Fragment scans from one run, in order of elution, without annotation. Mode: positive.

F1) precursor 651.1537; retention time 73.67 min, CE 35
271.177 (56)
425.248 (10)
433.145 (3)
439.457 (1)
457.301 (1)
519.187 (39)
524.746 (2)
565.201 (5)
600.947 (3)
601.610 (21)
616.049 (2)
619.307 (3)
622.708 (1)
633.367 (100)

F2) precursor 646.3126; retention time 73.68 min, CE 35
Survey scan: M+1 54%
210.073 (15)
309.227 (60)
313.077 (41)
370.330 (19)
371.274 (18)
375.455 (10)
396.424 (20)
398.298 (15)
414.467 (19)
499.317 (79)
517.400 (100)
571.373 (26)
627.507 (9)
628.719 (17)

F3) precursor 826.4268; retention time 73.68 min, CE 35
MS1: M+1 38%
483.491 (12)
500.583 (13)
501.476 (31)
502.494 (9)
612.506 (32)
613.607 (15)
630.517 (13)
648.509 (24)
687.548 (9)
746.607 (14)
790.560 (55)
791.611 (28)
808.597 (100)
809.570 (51)

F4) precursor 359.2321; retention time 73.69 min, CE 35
190.133 (3)
191.180 (4)
193.104 (9)
205.066 (12)
272.202 (22)
276.236 (5)
280.339 (4)
282.208 (5)
300.237 (68)
314.278 (5)
323.218 (3)
324.323 (13)
341.295 (51)
342.260 (100)

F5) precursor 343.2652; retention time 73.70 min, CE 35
193.199 (1)
205.168 (3)
219.152 (1)
233.240 (2)
301.258 (1)
307.204 (4)
314.373 (2)
325.297 (100)
326.263 (2)
334.400 (1)

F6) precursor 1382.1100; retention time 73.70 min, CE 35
544.433 (70)
885.143 (100)
1018.312 (58)
1337.726 (34)
1351.636 (61)

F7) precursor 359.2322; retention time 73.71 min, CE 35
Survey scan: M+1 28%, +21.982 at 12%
148.023 (3)
191.192 (3)
193.083 (7)
205.099 (10)
261.291 (3)
272.238 (22)
276.346 (4)
280.224 (3)
282.336 (5)
300.207 (64)
317.293 (3)
324.336 (11)
341.376 (45)
342.288 (100)

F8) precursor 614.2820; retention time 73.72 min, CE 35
338.383 (19)
386.269 (23)
403.282 (77)
507.773 (20)
513.569 (19)
517.462 (26)
578.055 (25)
578.953 (20)
581.471 (34)
586.916 (20)
590.430 (21)
595.539 (100)
596.520 (78)
597.810 (23)

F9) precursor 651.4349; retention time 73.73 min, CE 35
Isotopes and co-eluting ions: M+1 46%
271.017 (2)
272.259 (4)
425.297 (8)
426.437 (2)
519.772 (1)
520.375 (2)
601.455 (24)
602.506 (10)
619.331 (6)
620.449 (2)
633.484 (100)
634.454 (36)

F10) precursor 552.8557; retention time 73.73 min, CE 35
329.065 (4)
403.335 (10)
404.282 (20)
405.231 (100)
406.331 (8)
423.152 (13)
477.333 (13)
478.414 (5)
495.543 (4)
520.513 (7)
521.583 (6)
524.422 (4)
534.309 (27)
535.491 (14)

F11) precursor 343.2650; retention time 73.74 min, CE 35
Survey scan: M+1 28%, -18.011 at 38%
109.074 (1)
193.137 (1)
205.218 (3)
231.073 (1)
233.208 (1)
245.197 (1)
247.214 (2)
284.273 (2)
297.216 (1)
301.359 (2)
307.269 (4)
315.298 (2)
325.301 (100)
326.333 (2)

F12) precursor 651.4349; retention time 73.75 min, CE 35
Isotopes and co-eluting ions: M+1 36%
271.135 (2)
272.113 (1)
425.314 (8)
426.331 (2)
439.448 (1)
520.264 (2)
601.458 (24)
602.514 (10)
619.322 (7)
620.386 (2)
633.495 (100)
634.490 (33)

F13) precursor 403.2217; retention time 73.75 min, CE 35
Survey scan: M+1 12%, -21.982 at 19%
129.970 (5)
191.046 (5)
211.099 (41)
234.071 (12)
274.209 (31)
340.285 (5)
342.279 (5)
357.316 (14)
358.269 (10)
367.278 (7)
368.369 (21)
375.281 (33)
385.415 (29)
386.280 (100)

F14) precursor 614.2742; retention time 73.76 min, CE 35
403.247 (38)
404.280 (16)
478.131 (23)
487.346 (14)
539.449 (29)
549.766 (20)
552.298 (27)
553.544 (28)
556.322 (34)
582.615 (15)
583.437 (14)
595.547 (100)
596.329 (47)
597.117 (19)

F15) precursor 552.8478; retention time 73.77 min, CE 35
374.392 (6)
403.173 (10)
405.322 (100)
406.198 (10)
413.974 (6)
423.229 (10)
477.311 (20)
487.819 (6)
495.494 (5)
517.519 (5)
520.490 (10)
534.359 (23)
535.278 (16)
543.374 (9)

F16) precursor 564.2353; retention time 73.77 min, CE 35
289.225 (25)
346.207 (6)
360.756 (6)
386.239 (10)
417.291 (14)
418.278 (6)
435.310 (37)
445.394 (6)
461.281 (23)
489.215 (100)
518.286 (27)
520.405 (10)
545.428 (11)
546.419 (23)

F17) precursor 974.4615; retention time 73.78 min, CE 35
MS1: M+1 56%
416.985 (12)
421.509 (12)
550.181 (71)
568.285 (100)
614.411 (25)
649.437 (25)
718.691 (11)
826.486 (10)
827.519 (34)
897.941 (15)
929.387 (12)
942.956 (23)
955.757 (49)
956.649 (43)

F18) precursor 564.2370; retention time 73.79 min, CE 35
282.194 (5)
289.147 (21)
332.289 (8)
346.320 (8)
386.195 (7)
417.241 (16)
418.240 (6)
435.257 (38)
461.309 (20)
489.287 (100)
518.341 (37)
520.232 (10)
545.351 (13)
546.299 (26)

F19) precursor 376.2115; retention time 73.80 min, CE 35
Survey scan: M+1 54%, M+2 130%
117.945 (13)
135.996 (100)
146.090 (18)
147.027 (5)
243.294 (20)
277.227 (3)
293.752 (3)
294.354 (2)
308.194 (6)
337.135 (2)
350.355 (5)
359.282 (35)
360.302 (23)
369.300 (3)

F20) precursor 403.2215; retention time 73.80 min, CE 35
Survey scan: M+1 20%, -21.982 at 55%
191.226 (4)
211.128 (40)
231.242 (4)
234.148 (11)
274.193 (26)
340.349 (8)
343.224 (7)
357.310 (10)
358.329 (9)
367.246 (7)
368.256 (18)
375.284 (28)
385.248 (25)
386.231 (100)

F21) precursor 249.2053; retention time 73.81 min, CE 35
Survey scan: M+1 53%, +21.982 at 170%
114.978 (32)
116.947 (18)
161.017 (32)
171.115 (24)
173.194 (60)
189.033 (31)
191.194 (19)
203.066 (41)
205.145 (17)
208.048 (26)
219.140 (18)
221.118 (45)
231.268 (100)
234.073 (60)

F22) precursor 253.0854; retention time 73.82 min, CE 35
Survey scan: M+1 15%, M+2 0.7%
102.944 (2)
129.053 (9)
151.027 (100)
152.056 (5)
166.974 (3)
169.211 (3)
178.905 (3)
193.866 (3)
195.201 (2)
224.203 (3)
225.058 (8)
235.219 (3)
238.093 (23)
239.224 (4)

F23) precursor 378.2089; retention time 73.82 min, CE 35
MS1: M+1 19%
118.020 (11)
135.914 (100)
146.039 (13)
147.065 (5)
243.186 (26)
277.039 (4)
294.170 (4)
308.197 (6)
319.309 (2)
331.942 (2)
350.112 (3)
359.316 (32)
360.312 (21)
369.722 (3)

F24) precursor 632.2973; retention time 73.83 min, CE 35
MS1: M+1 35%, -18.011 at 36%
204.030 (8)
295.114 (67)
307.084 (15)
356.274 (19)
382.298 (100)
384.342 (19)
400.237 (19)
485.266 (97)
503.038 (8)
510.146 (11)
511.264 (11)
557.489 (18)
614.415 (22)
622.430 (9)

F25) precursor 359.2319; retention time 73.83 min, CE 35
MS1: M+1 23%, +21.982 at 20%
191.154 (5)
193.156 (5)
205.066 (12)
272.214 (26)
273.260 (8)
276.164 (7)
282.323 (7)
300.187 (90)
301.271 (26)
314.260 (5)
324.286 (16)
341.303 (35)
342.277 (100)
343.237 (39)

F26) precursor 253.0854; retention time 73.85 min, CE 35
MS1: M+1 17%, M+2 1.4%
103.073 (4)
128.952 (10)
151.017 (100)
151.932 (9)
166.905 (3)
169.077 (3)
179.031 (3)
185.173 (3)
197.224 (6)
225.071 (14)
226.174 (3)
235.037 (8)
238.060 (14)
239.139 (4)

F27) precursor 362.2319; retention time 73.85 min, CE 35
131.976 (100)
193.156 (1)
273.129 (2)
274.234 (2)
300.192 (1)
301.217 (3)
302.333 (7)
305.750 (2)
318.339 (2)
326.235 (3)
326.866 (1)
343.343 (13)
344.301 (20)
345.042 (3)

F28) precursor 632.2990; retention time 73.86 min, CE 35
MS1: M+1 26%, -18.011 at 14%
204.123 (10)
295.142 (65)
307.044 (12)
333.153 (12)
347.126 (8)
356.242 (34)
382.334 (72)
384.316 (9)
400.417 (25)
485.226 (100)
511.101 (9)
557.369 (23)
613.850 (11)
614.706 (9)

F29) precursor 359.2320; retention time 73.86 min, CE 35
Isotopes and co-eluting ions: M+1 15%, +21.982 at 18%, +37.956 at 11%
191.195 (4)
193.104 (4)
205.040 (12)
272.197 (25)
273.320 (7)
276.270 (6)
282.261 (6)
300.210 (81)
301.203 (22)
324.263 (16)
325.378 (5)
341.361 (36)
342.303 (100)
343.281 (38)

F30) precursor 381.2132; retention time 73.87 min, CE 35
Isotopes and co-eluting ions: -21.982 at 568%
136.113 (3)
137.971 (8)
321.294 (3)
323.190 (6)
339.892 (3)
344.877 (5)
345.793 (4)
346.398 (6)
353.156 (4)
362.243 (10)
363.277 (100)
364.374 (4)
371.404 (4)
372.215 (5)

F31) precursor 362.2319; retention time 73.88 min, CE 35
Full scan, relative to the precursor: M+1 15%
132.041 (100)
170.012 (2)
207.205 (1)
274.291 (2)
302.071 (7)
303.225 (1)
321.213 (2)
326.363 (2)
343.304 (10)
344.295 (20)
345.207 (2)
353.833 (1)

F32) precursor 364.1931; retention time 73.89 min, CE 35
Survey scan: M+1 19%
121.979 (100)
132.011 (29)
133.054 (9)
176.114 (2)
243.184 (42)
275.145 (33)
277.185 (3)
305.114 (3)
318.102 (3)
319.171 (2)
320.275 (5)
327.219 (2)
345.182 (14)
346.383 (25)

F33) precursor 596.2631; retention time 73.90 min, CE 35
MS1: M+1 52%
435.321 (5)
453.298 (3)
489.382 (1)
503.370 (6)
521.253 (4)
535.409 (1)
550.617 (2)
551.733 (2)
560.245 (2)
563.551 (2)
564.486 (3)
577.700 (13)
578.409 (100)
579.544 (2)

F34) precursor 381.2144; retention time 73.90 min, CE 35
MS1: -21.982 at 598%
138.088 (10)
244.177 (3)
264.239 (3)
293.210 (3)
307.265 (4)
323.383 (3)
329.302 (4)
333.946 (5)
334.987 (4)
345.276 (4)
346.405 (13)
353.293 (3)
363.353 (100)
364.282 (11)

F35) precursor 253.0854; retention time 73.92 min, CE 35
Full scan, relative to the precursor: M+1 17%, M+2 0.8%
129.024 (11)
151.015 (100)
152.016 (14)
179.100 (4)
197.059 (7)
225.194 (9)
226.247 (4)
238.210 (15)
239.120 (5)

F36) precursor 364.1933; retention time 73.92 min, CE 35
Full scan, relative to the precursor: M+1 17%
122.005 (100)
132.020 (13)
133.021 (4)
243.141 (39)
275.194 (23)
277.234 (2)
305.225 (1)
320.211 (6)
327.189 (1)
336.282 (1)
345.166 (5)
346.237 (13)
347.060 (2)
355.119 (1)

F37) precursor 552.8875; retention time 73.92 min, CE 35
374.321 (13)
403.477 (10)
404.393 (21)
405.315 (100)
406.390 (10)
422.274 (7)
423.246 (10)
477.430 (9)
506.087 (7)
522.700 (5)
524.333 (6)
534.323 (37)
535.387 (12)
543.313 (6)

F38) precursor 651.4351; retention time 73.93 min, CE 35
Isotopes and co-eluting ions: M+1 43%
271.149 (1)
425.330 (2)
426.433 (5)
578.492 (1)
602.379 (23)
603.499 (6)
620.329 (4)
621.508 (1)
634.415 (100)
635.449 (26)

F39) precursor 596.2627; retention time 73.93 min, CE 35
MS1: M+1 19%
434.445 (1)
435.316 (5)
449.229 (1)
503.279 (7)
521.427 (3)
535.692 (1)
552.454 (1)
560.292 (1)
563.576 (2)
564.476 (2)
578.257 (100)

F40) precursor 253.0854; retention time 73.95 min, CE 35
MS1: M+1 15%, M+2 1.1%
103.076 (4)
129.005 (9)
140.993 (3)
151.023 (100)
152.051 (12)
169.058 (4)
179.156 (3)
185.090 (4)
197.122 (3)
225.154 (12)
238.102 (14)
239.129 (6)

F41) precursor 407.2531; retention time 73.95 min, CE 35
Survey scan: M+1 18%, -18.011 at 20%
289.169 (2)
320.241 (83)
331.412 (21)
345.291 (13)
347.379 (4)
349.359 (2)
358.164 (3)
362.818 (8)
371.308 (3)
372.263 (3)
375.374 (12)
379.348 (3)
389.277 (100)
390.351 (13)

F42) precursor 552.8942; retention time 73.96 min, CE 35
313.308 (5)
374.319 (9)
376.403 (5)
403.333 (15)
405.286 (100)
406.355 (7)
423.296 (16)
477.259 (13)
478.299 (5)
479.329 (5)
506.010 (9)
534.397 (35)
535.440 (6)
543.784 (8)

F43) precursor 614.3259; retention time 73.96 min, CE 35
323.218 (21)
371.211 (18)
397.479 (23)
407.501 (24)
454.672 (20)
480.088 (25)
552.454 (36)
564.806 (20)
567.092 (39)
568.082 (26)
585.432 (23)
595.301 (57)
596.441 (100)
605.428 (25)

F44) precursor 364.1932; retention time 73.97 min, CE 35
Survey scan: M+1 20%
121.942 (100)
122.924 (3)
243.146 (29)
244.219 (6)
275.149 (17)
276.141 (5)
277.232 (2)
318.174 (1)
336.356 (1)
346.248 (9)
347.138 (5)

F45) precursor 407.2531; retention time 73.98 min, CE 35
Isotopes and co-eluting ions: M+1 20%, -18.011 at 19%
288.235 (2)
320.267 (71)
331.284 (20)
345.333 (13)
347.415 (3)
349.235 (2)
358.248 (1)
362.245 (3)
363.345 (12)
372.370 (3)
375.267 (9)
389.322 (100)
390.324 (9)

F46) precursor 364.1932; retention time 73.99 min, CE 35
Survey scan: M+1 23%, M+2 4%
121.949 (100)
123.009 (6)
243.125 (29)
244.153 (8)
275.137 (18)
276.133 (6)
277.147 (2)
318.137 (2)
336.335 (1)
346.318 (7)
347.208 (5)

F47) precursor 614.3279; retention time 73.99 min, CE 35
351.426 (22)
424.799 (15)
449.831 (17)
540.619 (23)
542.906 (20)
549.348 (57)
553.387 (29)
555.779 (18)
556.717 (16)
577.801 (17)
582.365 (35)
595.415 (57)
596.470 (100)
605.424 (22)

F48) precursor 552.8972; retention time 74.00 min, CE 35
374.204 (11)
381.282 (3)
403.295 (11)
405.359 (100)
406.429 (12)
421.437 (4)
423.200 (11)
424.398 (3)
449.372 (4)
465.332 (4)
477.332 (7)
479.434 (4)
534.391 (23)
535.359 (12)

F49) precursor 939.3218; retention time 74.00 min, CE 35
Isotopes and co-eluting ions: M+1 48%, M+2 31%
535.371 (73)
576.357 (76)
613.675 (82)
631.620 (67)
748.460 (87)
776.552 (73)
778.445 (100)
809.574 (77)
866.294 (73)
894.638 (81)
906.536 (71)
920.284 (100)
921.251 (100)
925.037 (91)

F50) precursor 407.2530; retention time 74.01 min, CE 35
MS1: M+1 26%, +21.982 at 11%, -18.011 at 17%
320.301 (31)
321.362 (63)
331.396 (5)
345.393 (12)
346.355 (12)
363.288 (7)
364.309 (9)
372.435 (6)
373.255 (5)
375.418 (6)
376.396 (8)
389.386 (16)
390.355 (100)
391.273 (7)

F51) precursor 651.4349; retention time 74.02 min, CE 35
271.145 (39)
313.115 (1)
425.398 (6)
433.122 (2)
439.323 (1)
475.347 (1)
519.205 (22)
565.014 (2)
601.432 (21)
619.427 (4)
633.463 (100)
634.637 (1)

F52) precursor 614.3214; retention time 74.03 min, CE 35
393.289 (25)
395.396 (39)
463.674 (55)
471.251 (44)
484.831 (36)
493.801 (29)
532.338 (44)
541.563 (33)
565.726 (28)
574.276 (42)
577.817 (31)
581.393 (43)
595.302 (98)
596.341 (100)

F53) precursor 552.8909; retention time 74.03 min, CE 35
342.168 (5)
374.459 (6)
403.382 (15)
404.356 (22)
405.375 (100)
406.441 (11)
422.880 (11)
476.335 (5)
477.417 (12)
506.363 (6)
521.578 (6)
534.351 (21)
535.398 (14)
543.742 (8)

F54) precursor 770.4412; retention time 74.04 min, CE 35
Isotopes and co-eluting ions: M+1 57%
267.171 (23)
391.440 (34)
455.267 (20)
467.470 (24)
497.516 (25)
585.325 (23)
616.596 (38)
623.681 (100)
649.367 (34)
695.029 (40)
726.231 (81)
730.999 (31)
752.178 (96)
761.187 (39)

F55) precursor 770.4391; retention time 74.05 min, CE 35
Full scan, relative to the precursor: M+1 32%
391.326 (17)
410.313 (18)
496.446 (21)
504.674 (21)
542.328 (15)
623.456 (64)
641.139 (18)
651.582 (15)
689.814 (20)
713.924 (21)
721.626 (15)
740.807 (17)
752.444 (100)
753.691 (34)

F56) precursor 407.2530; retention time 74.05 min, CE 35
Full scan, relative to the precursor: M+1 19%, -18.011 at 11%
320.277 (64)
321.266 (66)
332.311 (16)
345.350 (21)
346.323 (20)
347.277 (6)
363.357 (14)
364.365 (13)
372.460 (8)
375.339 (15)
376.443 (9)
389.338 (32)
390.328 (100)
391.363 (10)

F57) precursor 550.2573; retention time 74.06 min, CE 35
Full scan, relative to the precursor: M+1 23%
179.053 (1)
308.190 (1)
318.114 (1)
403.248 (100)
421.218 (8)
475.297 (6)
531.510 (1)
532.263 (3)

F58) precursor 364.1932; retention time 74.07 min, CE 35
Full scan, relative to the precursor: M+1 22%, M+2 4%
121.938 (100)
123.003 (30)
123.953 (27)
243.132 (20)
244.185 (37)
245.283 (4)
275.157 (5)
276.173 (22)
277.165 (10)
278.233 (2)
333.336 (2)
337.280 (2)
347.259 (12)
348.352 (9)

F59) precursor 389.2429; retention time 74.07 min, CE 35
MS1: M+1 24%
278.249 (6)
302.308 (5)
303.280 (10)
312.215 (9)
320.307 (10)
322.196 (6)
329.385 (7)
340.350 (81)
347.344 (9)
354.250 (9)
357.242 (100)
371.283 (32)
372.287 (14)
375.217 (6)

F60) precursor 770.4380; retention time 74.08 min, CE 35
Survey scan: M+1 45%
360.182 (9)
411.487 (12)
490.084 (13)
591.623 (9)
640.657 (19)
650.021 (18)
676.489 (18)
696.266 (11)
710.984 (10)
713.485 (10)
725.472 (10)
727.144 (13)
752.453 (12)
753.586 (100)

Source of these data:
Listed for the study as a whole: Petroselinum crispum, blank sample
Acquired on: LTQ-FT (Thermo Fisher Scientific)
Sample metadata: cultivar: Paramount; tissue: root; organism: Petroselinum crispum; treatment: cultivation shelf grown
Project: LC-MS analysis of parsley
